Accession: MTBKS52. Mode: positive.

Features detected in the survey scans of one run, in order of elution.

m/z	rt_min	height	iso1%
526.535	15.29	3.0e1	-
498.507	15.29	2.5e1	32
665.668	15.29	2.0e1	-
413.275	15.29	2.0e1	-
555.575	15.29	1.9e1	-
302.975	15.29	1.8e1	-
649.656	15.29	1.5e1	-
533.479	15.29	1.2e1	-
675.648	15.29	1.0e1	-
111.565	15.29	1.0e1	-
508.273	15.30	3.6e1	-
666.678	15.30	2.5e1	-
450.375	15.30	2.2e1	-
223.990	15.31	3.9e1	-
646.623	15.31	3.3e1	-
117.962	15.31	2.9e1	-
660.644	15.31	2.8e1	-
518.464	15.31	2.3e1	-
690.689	15.31	1.7e1	-
112.088	15.31	1.7e1	-
544.483	15.31	1.5e1	-
568.567	15.31	3.5e1	-
529.245	15.31	3.1e1	-
614.562	15.31	2.7e1	-
498.498	15.31	2.4e1	-
286.907	15.31	2.4e1	-
167.990	15.31	2.3e1	-
102.128	15.31	1.7e1	-
246.891	15.31	1.1e1	-
105.956	15.31	1.0e1	-
136.022	15.31	1.0e1	-
562.523	15.32	3.8e1	-
512.514	15.32	3.2e1	-
664.672	15.32	2.9e1	-
494.806	15.32	2.9e1	-
567.561	15.32	2.5e1	-
482.465	15.32	2.1e1	-
603.396	15.32	1.5e1	-
639.656	15.32	1.2e1	-
419.315	15.32	1.1e1	-
545.485	15.32	1.0e1	-
767.455	15.32	9.8e0	-
529.253	15.33	2.5e1	-
686.642	15.33	1.7e1	-
578.562	15.34	5.1e1	-
580.576	15.34	4.2e1	-
549.507	15.34	2.1e1	-
663.670	15.34	1.7e1	-
645.616	15.34	1.6e1	-
547.497	15.34	1.5e1	-
454.431	15.34	1.1e1	-
182.962	15.35	5.3e1	-
559.131	15.35	4.4e1	-
622.623	15.35	4.3e1	-
625.632	15.35	2.5e1	-
542.560	15.35	2.2e1	-
527.534	15.35	1.6e1	-
594.595	15.36	5.2e1	-
554.555	15.36	3.8e1	56
576.553	15.36	3.7e1	-
588.553	15.36	3.0e1	-
637.648	15.36	2.8e1	-
688.667	15.36	2.0e1	-
716.689	15.36	1.7e1	-
554.425	15.36	1.5e1	-
443.328	15.36	1.3e1	-
620.613	15.36	4.7e1	-
618.592	15.36	3.8e1	-
630.598	15.36	2.6e1	-
505.260	15.36	2.1e1	-
581.570	15.36	1.9e1	-
570.600	15.36	1.7e1	-
603.570	15.36	1.7e1	-
927.242	15.36	1.7e1	-
714.670	15.36	1.2e1	-
136.028	15.36	1.2e1	-
606.592	15.37	4.6e1	-
604.574	15.37	4.5e1	-
453.786	15.37	4.1e1	-
678.676	15.37	2.6e1	-
656.604	15.37	2.0e1	-
591.556	15.37	1.9e1	-
149.025	15.37	1.1e1	-
579.569	15.38	2.5e1	-
468.446	15.38	1.9e1	-
101.966	15.38	1.8e1	-
715.188	15.38	1.6e1	-
682.623	15.38	1.5e1	-
109.519	15.38	1.1e1	-
562.534	15.39	5.2e1	-
693.627	15.39	3.6e1	-
450.383	15.39	2.7e1	-
621.609	15.39	2.7e1	-
600.549	15.39	2.1e1	-
575.535	15.39	2.0e1	-
384.278	15.39	1.9e1	-
636.651	15.40	4.1e1	-
428.310	15.40	1.9e1	-
651.649	15.40	1.8e1	-
698.658	15.40	1.5e1	-
